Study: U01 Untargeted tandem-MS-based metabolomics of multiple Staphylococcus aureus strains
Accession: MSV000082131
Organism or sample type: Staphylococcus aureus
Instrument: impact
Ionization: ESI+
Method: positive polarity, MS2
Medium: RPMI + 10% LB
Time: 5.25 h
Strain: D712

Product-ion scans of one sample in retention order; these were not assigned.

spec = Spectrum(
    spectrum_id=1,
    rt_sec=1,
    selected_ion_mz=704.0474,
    mz=np.array([644.011,645.012,268.998,365.935,359.145,622.027,394.835,678.010,339.290,502.981]),
    intensity=np.array([100,16,6,5,4,4,4,4,4,4])
)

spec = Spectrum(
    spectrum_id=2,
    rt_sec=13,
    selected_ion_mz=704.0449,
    mz=np.array([226.950,158.961,362.928,191.075,219.079,430.918,430.855,362.867,504.850,294.871]),
    intensity=np.array([100,27,25,22,19,10,9,8,8,8])
)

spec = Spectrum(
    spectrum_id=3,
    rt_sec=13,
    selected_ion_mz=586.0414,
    mz=np.array([191.076,219.082,226.948,322.892,164.931,448.815,430.800,300.894,422.991,496.928]),
    intensity=np.array([100,80,29,20,18,17,15,14,13,11])
)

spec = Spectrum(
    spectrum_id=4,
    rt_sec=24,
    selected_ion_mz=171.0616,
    mz=np.array([134.058,135.061,152.068,106.063,124.075,123.065,133.994,143.075,96.998,112.078]),
    intensity=np.array([100,11,11,9,6,6,6,5,5,5])
)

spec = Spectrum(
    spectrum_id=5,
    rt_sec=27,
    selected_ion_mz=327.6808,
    mz=np.array([110.070,227.112,84.079,136.061,156.076,111.076,251.147,93.043,129.101,282.141]),
    intensity=np.array([100,45,28,21,17,17,14,13,12,12])
)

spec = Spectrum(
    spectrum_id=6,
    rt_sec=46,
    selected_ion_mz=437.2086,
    mz=np.array([156.076,110.070,437.213,203.102,136.074,207.111,157.078,204.106,419.200,86.096]),
    intensity=np.array([100,49,45,39,23,14,9,6,5,4])
)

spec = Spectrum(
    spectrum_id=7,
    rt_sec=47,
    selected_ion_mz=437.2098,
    mz=np.array([156.075,110.070,203.101,437.212,136.074,207.110,120.079,157.079,204.104,269.156]),
    intensity=np.array([100,61,59,49,45,17,11,9,9,7])
)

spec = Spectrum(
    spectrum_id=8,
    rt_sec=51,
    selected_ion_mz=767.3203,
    mz=np.array([276.132,767.326,258.107,165.101,492.200,120.078,474.197,259.106,346.126,621.254]),
    intensity=np.array([100,62,47,44,44,37,35,34,30,27])
)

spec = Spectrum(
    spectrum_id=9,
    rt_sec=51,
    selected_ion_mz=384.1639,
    mz=np.array([120.079,136.075,130.049,165.103,129.101,240.138,84.080,286.145,186.102,276.133]),
    intensity=np.array([100,83,40,39,37,22,20,20,19,19])
)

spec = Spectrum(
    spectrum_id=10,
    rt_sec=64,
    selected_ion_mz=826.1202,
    mz=np.array([622.028,188.069,623.031,205.096,189.073]),
    intensity=np.array([100,35,13,11,4])
)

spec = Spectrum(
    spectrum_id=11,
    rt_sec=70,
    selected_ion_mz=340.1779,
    mz=np.array([110.071,266.123,323.144,249.097,288.106,155.092,305.133,227.100,287.121,130.047]),
    intensity=np.array([100,61,52,43,39,35,32,20,16,16])
)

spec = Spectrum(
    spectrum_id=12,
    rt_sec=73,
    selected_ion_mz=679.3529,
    mz=np.array([679.357,436.234,408.236,266.122,323.145,244.128,110.071,249.096,305.134,437.229]),
    intensity=np.array([100,57,45,45,39,38,25,23,17,16])
)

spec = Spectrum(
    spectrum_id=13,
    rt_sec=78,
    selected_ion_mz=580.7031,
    mz=np.array([201.120,147.074,215.137,129.101,262.102,130.047,343.127,181.059,171.070,545.219]),
    intensity=np.array([100,28,24,23,22,17,16,16,14,13])
)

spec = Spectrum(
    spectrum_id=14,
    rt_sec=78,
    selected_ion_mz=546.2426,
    mz=np.array([230.112,215.136,157.095,231.117,203.061,199.105,213.090,332.144,244.131,187.107]),
    intensity=np.array([100,35,22,19,14,14,14,10,10,9])
)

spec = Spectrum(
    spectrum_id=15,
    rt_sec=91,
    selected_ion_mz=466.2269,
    mz=np.array([466.227,338.168,421.209,449.199,183.888,422.210,391.179,138.054,171.100,339.174]),
    intensity=np.array([100,38,29,14,9,7,7,5,5,5])
)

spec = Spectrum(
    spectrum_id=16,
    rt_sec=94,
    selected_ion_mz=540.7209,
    mz=np.array([201.123,181.059,230.117,171.077,245.111,286.135,189.086,130.045,262.107,361.132]),
    intensity=np.array([100,23,19,19,18,18,18,17,15,15])
)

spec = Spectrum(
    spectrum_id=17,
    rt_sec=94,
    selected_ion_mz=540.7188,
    mz=np.array([201.123,130.049,202.126,245.076,183.112,256.098,342.161,185.053,300.121,156.099]),
    intensity=np.array([100,38,28,25,24,21,21,20,17,15])
)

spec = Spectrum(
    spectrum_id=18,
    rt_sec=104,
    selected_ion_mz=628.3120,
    mz=np.array([244.165,628.313,314.114,147.110,226.155,104.052,315.203,245.168,315.121,238.114]),
    intensity=np.array([100,82,38,15,13,12,11,11,7,6])
)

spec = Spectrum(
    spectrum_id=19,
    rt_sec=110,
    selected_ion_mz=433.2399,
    mz=np.array([433.243,336.190,239.138,138.052,235.099,337.193,132.079,159.111,148.077,373.174]),
    intensity=np.array([100,57,22,20,13,12,9,8,7,6])
)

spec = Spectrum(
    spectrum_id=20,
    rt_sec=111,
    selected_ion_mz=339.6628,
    mz=np.array([235.082,304.104,190.060,322.117,193.071,180.077,217.072,305.104,110.072,227.103]),
    intensity=np.array([100,41,25,23,17,17,11,10,8,8])
)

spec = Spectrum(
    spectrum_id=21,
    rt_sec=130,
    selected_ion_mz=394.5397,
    mz=np.array([110.072,223.155,130.049,178.136,251.146,361.194,129.105,102.052,148.061,240.137]),
    intensity=np.array([100,73,45,39,39,37,31,24,20,19])
)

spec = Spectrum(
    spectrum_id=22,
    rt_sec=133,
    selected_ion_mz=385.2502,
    mz=np.array([183.147,286.169,211.138,189.122,197.125,169.129,169.095,184.142,287.179,98.055]),
    intensity=np.array([100,61,40,36,20,18,16,12,11,10])
)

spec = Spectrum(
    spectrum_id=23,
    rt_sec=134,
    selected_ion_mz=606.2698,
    mz=np.array([203.100,231.094,245.071,217.078,346.122,475.151,243.118,140.071,376.171,244.113]),
    intensity=np.array([100,83,71,59,42,34,28,28,24,23])
)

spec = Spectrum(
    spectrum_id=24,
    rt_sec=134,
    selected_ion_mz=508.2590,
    mz=np.array([110.070,227.114,391.200,419.211,392.218,419.169,228.121,166.062,254.154,265.115]),
    intensity=np.array([100,70,42,32,25,20,17,17,16,14])
)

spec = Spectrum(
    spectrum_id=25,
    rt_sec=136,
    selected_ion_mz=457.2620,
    mz=np.array([245.113,185.162,203.100,102.050,213.158,246.136,167.080,86.093,129.104,229.149]),
    intensity=np.array([100,12,12,12,12,11,11,10,10,9])
)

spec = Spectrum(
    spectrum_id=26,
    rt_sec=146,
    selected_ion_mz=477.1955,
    mz=np.array([477.198,378.128,237.120,263.065,235.065,281.075,379.145,215.139,138.051,238.115]),
    intensity=np.array([100,70,52,22,15,13,11,10,10,7])
)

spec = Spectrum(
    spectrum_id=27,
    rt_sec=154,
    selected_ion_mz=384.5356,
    mz=np.array([110.070,266.124,155.092,235.118,249.097,259.134,363.176,217.118,207.122,315.153]),
    intensity=np.array([100,68,53,37,35,32,31,21,21,15])
)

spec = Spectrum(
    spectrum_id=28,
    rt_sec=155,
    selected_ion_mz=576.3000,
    mz=np.array([314.170,217.118,363.176,266.123,235.119,315.166,573.314,110.068,500.238,249.099]),
    intensity=np.array([100,82,35,33,30,17,13,13,13,11])
)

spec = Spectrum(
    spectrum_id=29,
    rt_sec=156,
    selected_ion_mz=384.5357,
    mz=np.array([110.070,266.123,155.091,235.117,363.176,259.132,249.098,207.122,217.116,237.124]),
    intensity=np.array([100,65,42,35,29,26,25,18,17,14])
)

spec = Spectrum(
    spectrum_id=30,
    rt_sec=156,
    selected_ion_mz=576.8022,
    mz=np.array([314.170,217.119,363.178,235.119,266.124,315.173,155.091,428.209,500.241,419.717]),
    intensity=np.array([100,80,35,30,30,15,14,13,13,11])
)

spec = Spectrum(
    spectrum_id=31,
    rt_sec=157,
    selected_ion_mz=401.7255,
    mz=np.array([244.128,147.075,233.127,130.049,129.100,136.074,181.133,281.197,227.102,299.206]),
    intensity=np.array([100,64,52,51,50,50,48,40,35,34])
)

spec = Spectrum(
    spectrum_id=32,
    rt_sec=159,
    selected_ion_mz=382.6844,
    mz=np.array([110.070,266.123,155.091,363.176,235.117,244.165,259.137,217.118,249.098,315.153]),
    intensity=np.array([100,88,56,42,36,35,34,26,25,20])
)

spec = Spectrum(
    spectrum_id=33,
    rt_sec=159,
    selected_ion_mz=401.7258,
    mz=np.array([202.105,147.075,244.128,129.100,136.074,281.197,145.049,130.049,183.148,233.126]),
    intensity=np.array([100,66,61,45,43,39,34,32,30,29])
)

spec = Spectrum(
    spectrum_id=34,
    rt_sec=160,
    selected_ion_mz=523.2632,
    mz=np.array([314.169,217.115,211.141,315.171,244.128,129.102,183.147,218.122,195.108,110.069]),
    intensity=np.array([100,88,23,16,15,14,11,11,9,8])
)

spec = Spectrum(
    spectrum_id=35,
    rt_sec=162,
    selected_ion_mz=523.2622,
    mz=np.array([314.170,217.119,315.175,183.148,218.118,211.142,201.119,157.096,129.102,185.057]),
    intensity=np.array([100,70,13,12,12,9,5,5,5,4])
)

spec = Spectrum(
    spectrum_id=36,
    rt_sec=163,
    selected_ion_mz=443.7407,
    mz=np.array([235.117,217.117,363.176,314.172,391.171,110.069,201.123,266.122,236.117,166.060]),
    intensity=np.array([100,77,55,23,20,19,18,17,16,13])
)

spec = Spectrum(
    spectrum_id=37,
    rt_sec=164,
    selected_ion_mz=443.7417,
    mz=np.array([235.118,217.117,363.174,391.171,166.062,207.125,110.074,183.148,292.200,209.091]),
    intensity=np.array([100,87,56,38,27,22,20,20,18,17])
)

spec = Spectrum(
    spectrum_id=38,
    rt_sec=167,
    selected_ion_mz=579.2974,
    mz=np.array([217.117,314.170,226.118,363.169,337.150,218.119,209.089,244.129,266.121,235.116]),
    intensity=np.array([100,25,12,11,10,9,9,8,8,8])
)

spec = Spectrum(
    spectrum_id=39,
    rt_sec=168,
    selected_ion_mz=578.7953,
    mz=np.array([217.117,314.166,266.123,235.118,218.119,363.179,337.149,259.130,315.172,315.150]),
    intensity=np.array([100,36,19,18,15,13,12,12,10,10])
)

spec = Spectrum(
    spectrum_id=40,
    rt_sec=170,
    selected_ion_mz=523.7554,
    mz=np.array([217.116,244.126,129.100,244.091,133.061,314.170,394.155,231.098,227.117,110.072]),
    intensity=np.array([100,25,23,21,17,13,11,10,10,9])
)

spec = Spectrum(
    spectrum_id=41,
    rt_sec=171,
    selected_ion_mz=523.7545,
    mz=np.array([217.117,394.158,376.144,110.072,227.113,348.152,314.173,133.058,170.041,129.102]),
    intensity=np.array([100,94,37,36,32,26,26,25,24,23])
)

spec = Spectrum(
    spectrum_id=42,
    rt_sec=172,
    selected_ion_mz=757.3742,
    mz=np.array([757.377,524.272,157.094,185.091,411.191,670.350,227.102,638.315,282.148,324.151]),
    intensity=np.array([100,50,46,44,43,30,21,17,13,13])
)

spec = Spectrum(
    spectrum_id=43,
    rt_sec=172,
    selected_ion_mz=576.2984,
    mz=np.array([217.121,314.165,428.208,266.119,235.120,315.172,363.185,110.070,331.159,245.130]),
    intensity=np.array([100,86,39,32,27,27,24,24,23,21])
)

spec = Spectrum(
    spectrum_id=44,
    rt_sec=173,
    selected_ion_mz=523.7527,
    mz=np.array([217.117,245.113,129.102,201.125,110.070,229.119,394.157,227.111,246.118,259.091]),
    intensity=np.array([100,84,58,46,45,35,33,25,24,24])
)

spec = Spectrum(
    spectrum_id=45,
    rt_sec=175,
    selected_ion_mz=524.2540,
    mz=np.array([217.116,110.070,227.113,245.111,129.103,244.095,133.061,359.113,244.131,201.124]),
    intensity=np.array([100,23,21,20,17,14,13,11,11,10])
)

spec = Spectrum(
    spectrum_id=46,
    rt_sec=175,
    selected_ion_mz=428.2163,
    mz=np.array([269.105,110.070,217.116,397.165,380.173,363.177,266.125,235.118,166.060,155.090]),
    intensity=np.array([100,79,68,62,53,44,42,38,37,28])
)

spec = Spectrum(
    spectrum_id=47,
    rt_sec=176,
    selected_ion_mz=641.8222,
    mz=np.array([314.170,217.117,363.179,269.105,397.164,380.170,315.166,235.119,573.313,324.653]),
    intensity=np.array([100,72,29,26,24,20,19,13,13,12])
)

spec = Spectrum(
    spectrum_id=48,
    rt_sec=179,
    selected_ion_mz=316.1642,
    mz=np.array([272.133,200.149,213.088,183.124,227.111,112.087,141.102,195.075,255.107,273.133]),
    intensity=np.array([100,37,22,19,19,19,16,15,10,8])
)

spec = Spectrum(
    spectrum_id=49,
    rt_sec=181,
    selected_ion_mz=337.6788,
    mz=np.array([244.128,233.128,147.075,143.117,130.048,136.074,227.100,245.129,261.124,171.112]),
    intensity=np.array([100,68,58,47,39,37,32,15,14,9])
)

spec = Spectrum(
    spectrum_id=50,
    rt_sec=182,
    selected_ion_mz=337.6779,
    mz=np.array([244.128,143.117,147.076,233.127,130.049,136.074,227.102,261.122,245.130,234.129]),
    intensity=np.array([100,55,52,49,39,38,21,13,12,8])
)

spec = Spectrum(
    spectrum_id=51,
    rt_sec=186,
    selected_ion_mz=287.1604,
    mz=np.array([186.133,214.129,169.106,116.068,127.085,120.079,155.082,112.085,197.102,113.069]),
    intensity=np.array([100,79,69,47,42,35,27,25,19,17])
)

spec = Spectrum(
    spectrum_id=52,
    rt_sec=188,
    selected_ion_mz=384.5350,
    mz=np.array([110.070,266.124,215.139,155.090,363.176,127.085,259.135,207.123,267.126,235.118]),
    intensity=np.array([100,78,75,61,46,43,34,26,25,22])
)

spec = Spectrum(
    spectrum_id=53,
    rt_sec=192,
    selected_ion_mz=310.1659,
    mz=np.array([244.163,217.133,147.113,120.080,130.085,129.101,104.051,226.153,300.168,245.130]),
    intensity=np.array([100,52,51,32,29,24,21,19,14,14])
)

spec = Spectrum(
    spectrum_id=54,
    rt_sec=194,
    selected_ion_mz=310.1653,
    mz=np.array([244.165,217.132,147.113,120.078,130.084,129.102,245.167,226.152,104.052,181.095]),
    intensity=np.array([100,77,63,48,47,27,18,18,15,15])
)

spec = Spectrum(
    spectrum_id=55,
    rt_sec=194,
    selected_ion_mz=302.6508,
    mz=np.array([136.074,169.134,116.069,197.128,119.048,233.123,116.053,107.050,137.080,147.045]),
    intensity=np.array([100,22,18,18,16,14,11,10,10,9])
)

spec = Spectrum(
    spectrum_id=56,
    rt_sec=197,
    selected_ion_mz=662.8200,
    mz=np.array([203.103,662.814,231.094,245.076,235.118,244.127,605.281,253.125,140.068,168.065]),
    intensity=np.array([100,75,34,31,30,29,27,23,23,22])
)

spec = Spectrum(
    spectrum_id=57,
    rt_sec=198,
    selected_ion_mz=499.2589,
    mz=np.array([474.208,217.116,346.150,314.168,363.177,446.213,475.209,191.079,110.070,266.122]),
    intensity=np.array([100,83,54,49,42,30,24,21,18,18])
)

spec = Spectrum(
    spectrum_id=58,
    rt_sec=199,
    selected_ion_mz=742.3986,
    mz=np.array([742.400,284.124,496.278,383.192,397.208,468.281,643.330,369.213,595.345,497.279]),
    intensity=np.array([100,50,46,42,36,18,15,14,14,13])
)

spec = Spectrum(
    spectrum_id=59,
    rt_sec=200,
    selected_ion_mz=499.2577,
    mz=np.array([474.207,217.117,363.178,346.148,314.168,446.212,110.069,191.081,181.095,266.121]),
    intensity=np.array([100,91,61,61,60,31,29,26,26,26])
)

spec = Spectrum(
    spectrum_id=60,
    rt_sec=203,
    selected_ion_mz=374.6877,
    mz=np.array([244.164,167.080,185.090,217.132,147.112,130.084,129.101,226.154,120.079,233.095]),
    intensity=np.array([100,92,42,41,38,20,20,17,15,14])
)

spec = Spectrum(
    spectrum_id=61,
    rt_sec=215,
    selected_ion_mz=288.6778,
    mz=np.array([110.070,178.133,223.154,116.069,251.150,224.159,111.075,179.137,138.063,206.127]),
    intensity=np.array([100,59,50,15,11,10,7,7,5,4])
)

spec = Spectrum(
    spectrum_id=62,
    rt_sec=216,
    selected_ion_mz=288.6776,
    mz=np.array([110.070,178.133,223.154,251.149,116.070,179.136,224.155,206.128,95.058,111.072]),
    intensity=np.array([100,58,46,19,16,9,7,6,6,5])
)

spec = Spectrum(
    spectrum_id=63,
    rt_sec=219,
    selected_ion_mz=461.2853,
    mz=np.array([263.136,360.191,110.070,229.153,197.126,251.148,169.132,178.133,348.187,264.142]),
    intensity=np.array([100,54,23,22,22,21,19,17,16,16])
)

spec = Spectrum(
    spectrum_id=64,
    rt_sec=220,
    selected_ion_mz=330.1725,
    mz=np.array([217.133,245.112,225.098,120.080,143.115,141.101,130.049,169.095,218.135,171.112]),
    intensity=np.array([100,79,41,40,30,25,22,21,19,17])
)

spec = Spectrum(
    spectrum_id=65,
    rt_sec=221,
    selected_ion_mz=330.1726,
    mz=np.array([217.131,245.115,120.078,225.096,141.101,143.114,171.112,169.096,268.167,245.166]),
    intensity=np.array([100,65,37,31,27,27,19,18,15,13])
)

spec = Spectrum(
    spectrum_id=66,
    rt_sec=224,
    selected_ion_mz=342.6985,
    mz=np.array([215.138,243.131,213.083,86.094,102.055,230.114,197.129,183.151,216.141,244.137]),
    intensity=np.array([100,60,18,12,12,11,8,8,6,5])
)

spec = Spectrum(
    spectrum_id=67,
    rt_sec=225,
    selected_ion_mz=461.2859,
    mz=np.array([263.138,360.191,264.140,169.132,197.128,229.154,110.069,223.162,183.150,361.197]),
    intensity=np.array([100,46,23,22,19,15,14,14,14,13])
)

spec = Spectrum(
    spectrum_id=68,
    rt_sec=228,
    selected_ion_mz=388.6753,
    mz=np.array([136.074,197.127,244.164,130.067,203.101,159.075,225.118,217.138,340.145,209.121]),
    intensity=np.array([100,57,48,35,30,28,24,21,20,17])
)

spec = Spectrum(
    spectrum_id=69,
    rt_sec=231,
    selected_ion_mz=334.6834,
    mz=np.array([201.123,156.101,167.079,229.153,212.102,184.106,309.143,195.076,141.101,86.095]),
    intensity=np.array([100,48,41,36,32,26,22,21,19,17])
)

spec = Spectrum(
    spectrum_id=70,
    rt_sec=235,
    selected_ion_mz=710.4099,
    mz=np.array([215.137,710.409,272.159,326.169,280.164,478.264,169.133,155.079,385.244,393.245]),
    intensity=np.array([100,66,48,29,27,26,25,25,24,24])
)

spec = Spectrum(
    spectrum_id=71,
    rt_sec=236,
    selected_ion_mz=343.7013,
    mz=np.array([214.128,169.107,197.103,229.154,186.135,112.085,155.080,157.105,217.135,311.179]),
    intensity=np.array([100,80,53,47,30,29,28,25,23,18])
)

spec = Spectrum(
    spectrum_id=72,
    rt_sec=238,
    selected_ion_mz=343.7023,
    mz=np.array([169.108,214.129,186.133,112.086,197.101,229.153,155.081,127.085,217.132,154.097]),
    intensity=np.array([100,97,65,43,43,33,30,28,21,16])
)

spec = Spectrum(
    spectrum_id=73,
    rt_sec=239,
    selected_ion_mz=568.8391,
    mz=np.array([230.112,226.117,468.245,339.202,213.086,231.116,469.249,133.060,198.123,129.101]),
    intensity=np.array([100,33,30,18,17,12,7,6,6,5])
)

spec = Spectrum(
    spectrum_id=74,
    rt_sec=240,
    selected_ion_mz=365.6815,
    mz=np.array([167.080,244.164,217.132,147.111,130.086,226.155,129.100,120.076,245.124,218.136]),
    intensity=np.array([100,99,39,36,22,17,15,13,9,8])
)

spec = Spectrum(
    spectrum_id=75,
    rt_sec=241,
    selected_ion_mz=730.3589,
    mz=np.array([244.164,730.360,217.132,340.132,226.153,488.287,245.168,147.111,129.100,245.127]),
    intensity=np.array([100,90,24,18,16,13,12,10,6,5])
)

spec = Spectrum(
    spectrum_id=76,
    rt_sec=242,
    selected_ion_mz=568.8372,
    mz=np.array([230.112,226.118,468.245,339.201,213.086,231.115,469.246,198.123,129.101,133.059]),
    intensity=np.array([100,37,36,21,19,10,8,7,6,5])
)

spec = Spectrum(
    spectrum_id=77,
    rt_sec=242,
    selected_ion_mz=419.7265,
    mz=np.array([230.112,155.080,217.131,337.220,183.148,245.127,252.133,399.198,213.085,240.170]),
    intensity=np.array([100,94,71,58,53,34,32,30,30,29])
)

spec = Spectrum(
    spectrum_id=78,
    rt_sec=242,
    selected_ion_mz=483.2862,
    mz=np.array([215.137,211.143,183.148,308.194,409.241,391.234,312.199,86.098,216.143,230.116]),
    intensity=np.array([100,32,27,22,17,15,10,9,8,8])
)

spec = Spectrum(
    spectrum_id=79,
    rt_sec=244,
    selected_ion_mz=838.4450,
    mz=np.array([838.447,594.323,365.217,337.222,595.327,230.112,609.339,245.127,366.220,338.225]),
    intensity=np.array([100,95,57,48,29,25,25,12,12,11])
)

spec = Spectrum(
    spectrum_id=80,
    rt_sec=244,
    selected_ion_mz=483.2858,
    mz=np.array([215.138,183.147,211.143,391.236,308.195,409.242,426.264,169.133,167.118,284.124]),
    intensity=np.array([100,51,47,27,26,19,18,14,13,13])
)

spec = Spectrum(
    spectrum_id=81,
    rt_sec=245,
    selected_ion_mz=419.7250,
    mz=np.array([155.080,230.111,217.133,183.147,245.126,337.219,213.085,252.132,240.168,399.201]),
    intensity=np.array([100,68,56,55,42,34,26,25,23,20])
)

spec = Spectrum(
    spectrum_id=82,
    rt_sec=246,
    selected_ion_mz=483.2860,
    mz=np.array([215.139,183.147,211.142,308.192,391.234,409.237,294.179,230.111,195.110,212.101]),
    intensity=np.array([100,37,27,20,13,12,11,11,9,8])
)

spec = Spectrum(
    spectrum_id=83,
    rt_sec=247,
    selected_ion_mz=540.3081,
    mz=np.array([215.138,200.138,409.244,155.117,308.196,183.148,537.302,211.144,183.112,201.142]),
    intensity=np.array([100,71,20,19,18,16,15,14,13,12])
)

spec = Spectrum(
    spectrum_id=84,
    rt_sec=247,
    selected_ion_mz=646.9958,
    mz=np.array([428.212,331.162,266.124,195.110,419.722,226.119,616.829,120.078,628.294,278.149]),
    intensity=np.array([100,50,50,42,31,31,30,30,29,29])
)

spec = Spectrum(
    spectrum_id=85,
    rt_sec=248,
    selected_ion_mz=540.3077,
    mz=np.array([215.137,200.138,155.117,308.196,183.113,409.241,216.140,183.148,537.301,391.232]),
    intensity=np.array([100,73,18,17,15,14,14,13,11,10])
)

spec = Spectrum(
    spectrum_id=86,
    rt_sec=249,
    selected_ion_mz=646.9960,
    mz=np.array([428.210,266.124,120.079,331.158,419.715,195.112,296.156,395.230,278.151,235.116]),
    intensity=np.array([100,45,42,37,34,34,34,32,32,31])
)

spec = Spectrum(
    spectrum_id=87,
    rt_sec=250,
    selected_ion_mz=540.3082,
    mz=np.array([215.137,200.138,155.118,308.196,409.244,211.142,183.147,141.101,391.232,183.112]),
    intensity=np.array([100,73,19,17,15,14,13,13,12,12])
)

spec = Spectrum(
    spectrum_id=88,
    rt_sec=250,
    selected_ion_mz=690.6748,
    mz=np.array([428.212,331.159,269.104,226.117,278.148,120.078,429.213,296.158,380.170,397.165]),
    intensity=np.array([100,57,36,33,30,27,26,24,23,23])
)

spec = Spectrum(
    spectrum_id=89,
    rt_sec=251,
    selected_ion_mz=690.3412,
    mz=np.array([428.212,331.159,226.117,269.105,397.163,278.147,195.111,380.169,429.215,395.228]),
    intensity=np.array([100,50,34,31,31,29,26,24,24,22])
)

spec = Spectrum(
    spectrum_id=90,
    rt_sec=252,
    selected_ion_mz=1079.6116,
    mz=np.array([1079.610,852.482,853.482,865.473,638.351,308.196,764.430,866.472,215.139,854.486]),
    intensity=np.array([100,95,41,36,26,14,11,11,10,9])
)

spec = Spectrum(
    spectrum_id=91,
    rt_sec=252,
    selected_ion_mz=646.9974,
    mz=np.array([428.213,120.082,363.176,278.149,616.828,266.123,226.118,323.170,419.719,244.132]),
    intensity=np.array([100,49,43,41,41,39,38,36,35,33])
)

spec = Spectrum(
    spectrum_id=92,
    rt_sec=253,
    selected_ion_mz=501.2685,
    mz=np.array([215.137,136.074,169.132,181.096,127.086,292.128,197.128,155.081,272.158,230.112]),
    intensity=np.array([100,97,64,45,41,38,36,36,27,20])
)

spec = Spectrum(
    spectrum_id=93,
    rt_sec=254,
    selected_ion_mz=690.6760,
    mz=np.array([428.212,331.159,429.215,323.168,269.105,229.153,296.159,120.078,397.168,380.170]),
    intensity=np.array([100,45,36,33,28,28,27,26,24,23])
)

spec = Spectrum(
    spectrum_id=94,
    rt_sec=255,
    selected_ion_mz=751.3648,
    mz=np.array([489.235,751.369,263.138,261.121,326.172,233.128,197.127,166.084,490.241,360.189]),
    intensity=np.array([100,98,74,47,45,35,27,25,25,23])
)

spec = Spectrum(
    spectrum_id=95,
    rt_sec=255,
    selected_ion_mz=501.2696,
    mz=np.array([215.137,230.111,136.073,226.115,468.243,169.131,181.096,197.127,292.124,338.138]),
    intensity=np.array([100,94,83,55,43,41,41,32,25,23])
)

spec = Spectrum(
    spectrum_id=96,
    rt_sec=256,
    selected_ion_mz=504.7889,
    mz=np.array([230.112,226.116,468.243,213.086,339.203,198.124,197.126,229.153,325.184,438.266]),
    intensity=np.array([100,48,27,22,17,16,15,15,14,14])
)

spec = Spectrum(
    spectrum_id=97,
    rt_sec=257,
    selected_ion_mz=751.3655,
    mz=np.array([489.232,751.366,263.138,261.123,326.171,233.129,490.241,360.190,136.074,169.132]),
    intensity=np.array([100,95,79,55,41,33,25,23,21,19])
)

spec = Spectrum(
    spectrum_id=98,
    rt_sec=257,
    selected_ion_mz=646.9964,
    mz=np.array([428.211,226.119,331.156,363.178,266.125,296.160,536.249,429.217,607.825,195.113]),
    intensity=np.array([100,42,41,40,40,38,36,35,32,30])
)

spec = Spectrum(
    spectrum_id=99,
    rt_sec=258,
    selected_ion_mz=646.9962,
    mz=np.array([428.214,226.117,331.163,266.124,120.079,419.718,363.180,212.140,628.305,278.149]),
    intensity=np.array([100,45,44,39,38,36,35,30,28,28])
)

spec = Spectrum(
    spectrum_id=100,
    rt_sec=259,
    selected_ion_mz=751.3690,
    mz=np.array([751.369,489.238,263.137,326.171,261.125,233.126,197.126,166.087,461.241,360.192]),
    intensity=np.array([100,87,76,40,37,36,24,24,23,22])
)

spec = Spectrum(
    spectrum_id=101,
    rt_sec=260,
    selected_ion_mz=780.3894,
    mz=np.array([780.393,681.331,682.329,681.405,552.279,329.181,683.329,344.185,635.321,244.136]),
    intensity=np.array([100,18,7,4,2,2,1,1,1,1])
)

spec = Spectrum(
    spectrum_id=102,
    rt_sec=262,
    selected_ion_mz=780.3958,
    mz=np.array([780.399,681.322,682.323,229.151,341.185,552.278,663.309,568.234,329.177,635.308]),
    intensity=np.array([100,20,5,4,2,2,2,2,2,2])
)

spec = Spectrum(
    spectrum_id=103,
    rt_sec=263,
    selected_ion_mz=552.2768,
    mz=np.array([552.281,439.197,440.201,342.143,326.210,229.155,296.139,438.221,230.158,251.136]),
    intensity=np.array([100,88,18,16,11,10,7,4,3,3])
)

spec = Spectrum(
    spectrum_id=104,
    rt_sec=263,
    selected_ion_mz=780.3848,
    mz=np.array([780.395,681.331,682.332,341.185,229.157,326.208,244.131,342.183,552.279,212.101]),
    intensity=np.array([100,20,8,8,2,2,2,2,2,2])
)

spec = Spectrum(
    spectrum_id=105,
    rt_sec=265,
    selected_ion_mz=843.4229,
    mz=np.array([843.424,603.351,744.357,215.141,745.361,604.355,437.203,504.277,272.159,169.131]),
    intensity=np.array([100,5,4,2,1,1,1,1,1,1])
)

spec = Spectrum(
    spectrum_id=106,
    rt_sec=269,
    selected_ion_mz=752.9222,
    mz=np.array([215.137,340.161,226.118,453.243,653.357,638.347,425.248,316.185,635.354,654.367]),
    intensity=np.array([100,38,36,33,28,26,13,13,13,11])
)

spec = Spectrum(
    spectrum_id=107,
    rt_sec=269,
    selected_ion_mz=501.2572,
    mz=np.array([230.113,155.080,213.087,183.149,136.075,261.124,337.220,233.126,217.131,365.218]),
    intensity=np.array([100,36,36,32,27,24,24,23,19,19])
)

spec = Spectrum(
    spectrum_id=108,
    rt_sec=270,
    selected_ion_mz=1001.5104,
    mz=np.array([1001.513,594.329,365.218,337.223,772.410,230.114,595.329,366.224,577.298,741.400]),
    intensity=np.array([100,24,18,10,10,9,7,6,6,5])
)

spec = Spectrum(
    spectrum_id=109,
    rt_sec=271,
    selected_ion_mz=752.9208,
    mz=np.array([215.138,340.160,453.244,226.117,653.362,638.351,316.187,216.139,425.249,635.351]),
    intensity=np.array([100,39,32,28,22,20,15,14,13,12])
)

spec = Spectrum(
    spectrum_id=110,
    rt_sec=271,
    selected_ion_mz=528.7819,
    mz=np.array([229.154,155.079,186.123,284.123,397.207,127.086,141.101,219.133,369.207,197.128]),
    intensity=np.array([100,44,41,39,22,21,14,11,10,7])
)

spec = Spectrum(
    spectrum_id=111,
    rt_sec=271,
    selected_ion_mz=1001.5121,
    mz=np.array([1001.510,594.323,365.218,772.401,337.222,230.112,261.121,595.328,773.398,741.392]),
    intensity=np.array([100,31,12,10,10,9,6,5,4,4])
)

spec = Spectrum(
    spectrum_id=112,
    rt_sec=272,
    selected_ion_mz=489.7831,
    mz=np.array([229.152,340.159,326.206,226.121,247.152,173.127,134.068,453.247,211.141,116.069]),
    intensity=np.array([100,63,61,48,42,27,24,20,19,17])
)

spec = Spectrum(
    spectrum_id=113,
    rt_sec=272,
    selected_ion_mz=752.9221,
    mz=np.array([215.137,340.160,453.244,226.116,653.358,638.347,425.249,316.184,216.140,635.347]),
    intensity=np.array([100,46,32,28,26,23,13,12,12,11])
)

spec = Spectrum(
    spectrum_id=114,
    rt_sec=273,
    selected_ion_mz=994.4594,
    mz=np.array([376.185,618.289,261.121,619.276,994.460,505.207,358.134,489.268,233.127,601.262]),
    intensity=np.array([100,77,75,59,48,36,31,26,25,23])
)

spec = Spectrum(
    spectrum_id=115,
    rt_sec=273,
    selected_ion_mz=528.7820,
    mz=np.array([229.154,155.080,284.125,127.086,186.123,230.156,302.146,217.129,397.197,256.130]),
    intensity=np.array([100,33,29,23,13,10,9,8,8,6])
)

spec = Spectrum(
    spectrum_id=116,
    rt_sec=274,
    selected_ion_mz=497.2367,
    mz=np.array([116.068,136.074,233.126,230.078,358.136,185.054,247.102,244.093,261.121,120.079]),
    intensity=np.array([100,77,59,47,46,43,39,37,33,27])
)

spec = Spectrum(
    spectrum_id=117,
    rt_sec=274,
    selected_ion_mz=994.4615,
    mz=np.array([376.184,261.122,619.276,618.283,505.203,233.129,358.133,601.259,489.265,591.275]),
    intensity=np.array([100,81,57,55,52,38,24,23,22,22])
)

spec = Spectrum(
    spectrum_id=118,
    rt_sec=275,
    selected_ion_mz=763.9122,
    mz=np.array([215.139,340.160,226.118,664.359,216.143,453.247,316.184,357.216,653.365,173.128]),
    intensity=np.array([100,37,29,22,20,17,16,16,14,13])
)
